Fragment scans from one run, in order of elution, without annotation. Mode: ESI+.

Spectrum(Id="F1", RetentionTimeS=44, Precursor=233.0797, msms=[
    (84.9600,20),
    (125.9879,8),
    (137.0614,9),
    (143.9979,7),
    (144.9583,12),
    (155.0068,13),
    (162.9686,14),
    (180.9845,10),
    (181.0339,11),
    (188.0378,7),
    (190.9659,19),
    (195.0395,7),
    (208.9754,23),
    (233.0783,100)
])

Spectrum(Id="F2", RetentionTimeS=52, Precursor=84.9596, msms=[
    (84.9592,100),
    (85.0612,30)
])

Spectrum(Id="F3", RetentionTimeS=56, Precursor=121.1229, msms=[
    (84.9571,23),
    (97.9864,17),
    (103.0532,100),
    (103.1138,18),
    (104.0606,17)
])

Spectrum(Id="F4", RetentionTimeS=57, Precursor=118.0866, msms=[
    (83.0472,7),
    (85.9445,6),
    (95.0518,7),
    (99.0509,8),
    (103.0530,12),
    (105.0223,10),
    (118.0850,100)
])

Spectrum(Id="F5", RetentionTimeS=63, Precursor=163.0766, msms=[
    (84.9592,89),
    (86.9604,11),
    (88.9530,13),
    (102.9699,21),
    (105.0343,100),
    (106.0382,12),
    (118.9473,10),
    (120.0822,10),
    (120.9824,16),
    (128.9585,9),
    (140.9959,9),
    (145.0495,16),
    (145.9515,9),
    (163.0775,67)
])

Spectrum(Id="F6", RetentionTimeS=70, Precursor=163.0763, msms=[
    (80.0520,8),
    (84.9588,100),
    (85.0263,8),
    (98.0597,7),
    (102.9724,21),
    (103.0325,11),
    (105.0352,75),
    (106.0369,18),
    (114.0439,8),
    (120.0803,30),
    (126.0542,9),
    (144.0652,8),
    (145.0510,17),
    (163.0761,60)
])

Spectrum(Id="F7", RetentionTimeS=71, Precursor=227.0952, msms=[
    (78.0475,13),
    (79.0522,11),
    (84.9584,12),
    (85.0778,12),
    (105.0354,40),
    (120.0833,10),
    (124.0497,14),
    (133.9922,11),
    (149.0615,100),
    (155.0033,14),
    (157.0203,12),
    (163.0753,14),
    (179.0020,15),
    (186.8753,11)
])

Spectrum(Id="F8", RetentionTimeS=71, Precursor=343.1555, msms=[
    (77.0393,7),
    (105.0339,70),
    (106.0350,7),
    (120.0800,20),
    (129.0995,6),
    (137.0628,5),
    (151.0385,6),
    (163.0772,100),
    (164.1021,6),
    (166.0875,12),
    (212.0221,6),
    (300.2051,6),
    (325.9907,5),
    (326.0186,7)
])

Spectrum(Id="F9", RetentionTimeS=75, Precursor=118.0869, msms=[
    (115.5423,9),
    (118.0866,100)
])

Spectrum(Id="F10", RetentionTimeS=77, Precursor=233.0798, msms=[
    (84.9603,16),
    (100.9661,9),
    (113.9645,11),
    (132.0993,12),
    (143.9977,11),
    (144.9587,10),
    (146.9973,8),
    (161.9903,8),
    (163.0254,10),
    (187.0893,10),
    (187.1443,11),
    (193.0023,12),
    (197.0139,8),
    (233.0787,100)
])

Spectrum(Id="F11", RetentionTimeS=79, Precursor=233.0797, msms=[
    (84.9599,34),
    (105.0461,6),
    (113.9634,7),
    (125.9860,6),
    (158.0441,8),
    (162.9709,9),
    (165.0082,11),
    (176.9812,6),
    (181.0395,7),
    (187.1497,10),
    (209.9863,7),
    (212.0121,6),
    (216.0236,6),
    (233.0778,100)
])

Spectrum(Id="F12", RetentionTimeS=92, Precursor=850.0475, msms=[
    (175.9853,7),
    (245.9382,5),
    (248.9217,7),
    (319.1005,6),
    (319.9306,6),
    (320.9104,9),
    (471.9649,5),
    (579.5555,6),
    (635.9833,7),
    (675.9854,17),
    (720.7893,6),
    (808.0032,100),
    (809.0134,19),
    (810.0026,6)
])

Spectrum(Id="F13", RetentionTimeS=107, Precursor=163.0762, msms=[
    (84.9595,100),
    (90.9470,4),
    (102.9694,17),
    (103.0543,8),
    (105.0336,70),
    (106.0347,5),
    (120.9766,4),
    (128.9167,7),
    (129.0927,10),
    (135.0647,6),
    (139.0107,6),
    (145.0204,23),
    (161.0966,7),
    (163.0781,54)
])

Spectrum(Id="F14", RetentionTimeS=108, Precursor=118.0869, msms=[
    (94.0299,10),
    (99.0413,7),
    (105.0380,13),
    (118.0885,100)
])

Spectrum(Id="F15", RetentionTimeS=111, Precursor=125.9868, msms=[
    (84.9590,100),
    (88.0196,4),
    (93.9542,11),
    (99.0065,18),
    (102.9472,8),
    (102.9706,40),
    (109.0415,12),
    (110.0255,12),
    (120.9800,9)
])

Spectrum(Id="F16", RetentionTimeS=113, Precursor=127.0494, msms=[
    (83.0467,8),
    (84.9599,81),
    (85.9635,23),
    (86.9616,4),
    (93.0301,6),
    (100.9870,4),
    (102.9704,6),
    (109.0274,17),
    (109.0416,10),
    (119.0244,9),
    (120.9831,9),
    (121.0548,13),
    (127.0465,100)
])

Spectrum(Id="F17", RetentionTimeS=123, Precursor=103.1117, msms=[
    (84.0801,25),
    (84.9595,100),
    (85.9614,4)
])

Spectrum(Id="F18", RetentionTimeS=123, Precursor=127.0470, msms=[
    (81.0326,9),
    (82.0614,11),
    (84.9597,100),
    (98.0549,15),
    (99.0030,27),
    (101.0459,11),
    (102.9713,33),
    (109.0280,35)
])

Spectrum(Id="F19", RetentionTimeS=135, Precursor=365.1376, msms=[
    (84.9611,76),
    (152.0715,54),
    (218.1100,54),
    (221.0360,63),
    (236.9718,40),
    (244.1075,43),
    (247.0032,41),
    (287.1117,41),
    (295.0519,52),
    (312.0701,100),
    (321.2084,43),
    (330.8445,62),
    (334.0957,67),
    (347.1772,57)
])

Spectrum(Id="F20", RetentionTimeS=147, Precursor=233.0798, msms=[
    (81.0717,9),
    (86.0945,15),
    (87.0940,8),
    (105.0371,12),
    (109.0646,13),
    (109.9905,7),
    (113.0535,8),
    (113.9647,7),
    (116.0697,7),
    (125.0618,8),
    (128.9854,8),
    (162.9701,8),
    (168.0744,9),
    (233.0793,100)
])

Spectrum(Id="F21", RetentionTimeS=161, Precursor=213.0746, msms=[
    (79.0521,6),
    (83.0491,8),
    (103.0530,7),
    (107.0496,23),
    (109.0637,6),
    (123.0466,18),
    (150.0630,9),
    (151.0700,6),
    (163.0768,24),
    (167.0717,100),
    (168.0744,14),
    (180.0777,8),
    (195.0645,30),
    (195.1042,23)
])

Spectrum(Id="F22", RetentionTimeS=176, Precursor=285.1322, msms=[
    (81.0711,9),
    (91.0594,10),
    (99.0837,8),
    (105.0330,8),
    (107.0496,14),
    (108.0897,9),
    (114.0661,13),
    (126.0934,11),
    (145.1010,14),
    (165.0924,10),
    (249.1557,14),
    (252.1695,19),
    (265.1688,8),
    (285.1349,100)
])

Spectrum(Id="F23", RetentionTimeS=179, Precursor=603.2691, msms=[
    (153.0234,11),
    (165.0241,7),
    (171.0344,7),
    (183.0372,4),
    (189.0437,3),
    (209.0491,26),
    (227.0591,58),
    (228.0632,10),
    (245.0707,64),
    (263.0823,48),
    (264.0817,6),
    (415.1646,100),
    (416.1660,16),
    (433.1776,5)
])

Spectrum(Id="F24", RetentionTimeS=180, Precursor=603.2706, msms=[
    (173.0981,15),
    (183.0368,20),
    (186.0753,14),
    (227.0612,35),
    (245.0724,62),
    (263.0831,44),
    (305.1375,30),
    (313.0968,22),
    (337.1046,20),
    (353.2338,18),
    (369.1025,14),
    (389.1883,14),
    (415.1634,100),
    (416.1652,35)
])

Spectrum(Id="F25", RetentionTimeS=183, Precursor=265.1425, msms=[
    (91.0532,14),
    (121.1013,7),
    (132.0788,7),
    (151.1118,8),
    (154.0831,7),
    (163.0761,8),
    (171.0825,8),
    (207.1516,7),
    (209.1156,7),
    (223.1363,7),
    (247.1334,11),
    (249.1159,7),
    (249.1517,9),
    (265.1431,100)
])

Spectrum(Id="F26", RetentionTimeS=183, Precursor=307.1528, msms=[
    (91.0567,15),
    (101.0582,9),
    (111.0798,12),
    (121.1014,18),
    (125.0928,9),
    (130.0680,11),
    (141.0405,9),
    (161.1021,19),
    (262.1684,12),
    (273.1962,13),
    (291.2013,10),
    (305.1357,22),
    (305.1828,11),
    (307.1570,100)
])

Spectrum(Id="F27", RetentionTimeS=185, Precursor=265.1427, msms=[
    (98.0597,10),
    (105.0698,13),
    (109.0685,9),
    (120.0802,9),
    (141.0916,9),
    (150.0849,9),
    (153.0911,9),
    (166.1271,9),
    (189.1346,10),
    (223.0673,9),
    (223.1434,9),
    (225.0965,10),
    (247.1108,12),
    (265.1442,100)
])

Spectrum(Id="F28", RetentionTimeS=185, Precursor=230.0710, msms=[
    (77.0373,6),
    (105.0340,100),
    (106.0377,16),
    (149.0604,27),
    (150.0645,26),
    (160.9917,15),
    (163.0286,8),
    (179.0030,14),
    (181.0387,5),
    (197.0130,15),
    (207.0552,14),
    (215.0239,14),
    (225.0652,6),
    (230.0703,26)
])

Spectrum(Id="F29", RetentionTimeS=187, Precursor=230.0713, msms=[
    (105.0337,100),
    (106.0377,18),
    (119.0033,7),
    (149.0598,27),
    (150.0632,36),
    (160.9915,19),
    (163.0274,11),
    (179.0026,16),
    (181.0402,5),
    (197.0154,25),
    (207.0560,17),
    (215.0236,30),
    (225.0635,7),
    (230.0713,29)
])

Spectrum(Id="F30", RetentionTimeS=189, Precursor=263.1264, msms=[
    (88.0395,10),
    (105.0331,12),
    (115.0575,11),
    (115.0765,13),
    (129.9916,10),
    (140.1196,11),
    (142.0878,11),
    (153.0367,13),
    (184.0725,11),
    (207.0811,10),
    (209.0399,13),
    (219.1114,12),
    (220.0875,11),
    (263.1301,100)
])

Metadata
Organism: Homo sapiens
Instrument: maXis
Preparation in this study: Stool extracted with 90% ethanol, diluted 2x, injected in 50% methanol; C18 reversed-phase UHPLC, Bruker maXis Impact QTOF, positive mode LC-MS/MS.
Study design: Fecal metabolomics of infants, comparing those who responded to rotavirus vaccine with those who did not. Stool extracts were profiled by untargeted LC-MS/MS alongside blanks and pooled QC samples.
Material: stool
Extract: 90% ethanol
Treatment: antibiotic use: <1 week
Cesarean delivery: No
Clinical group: rotavirus vaccine non-responder
Project: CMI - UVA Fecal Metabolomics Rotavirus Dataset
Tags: CMI, GNPS, Fecal, Metabolomics
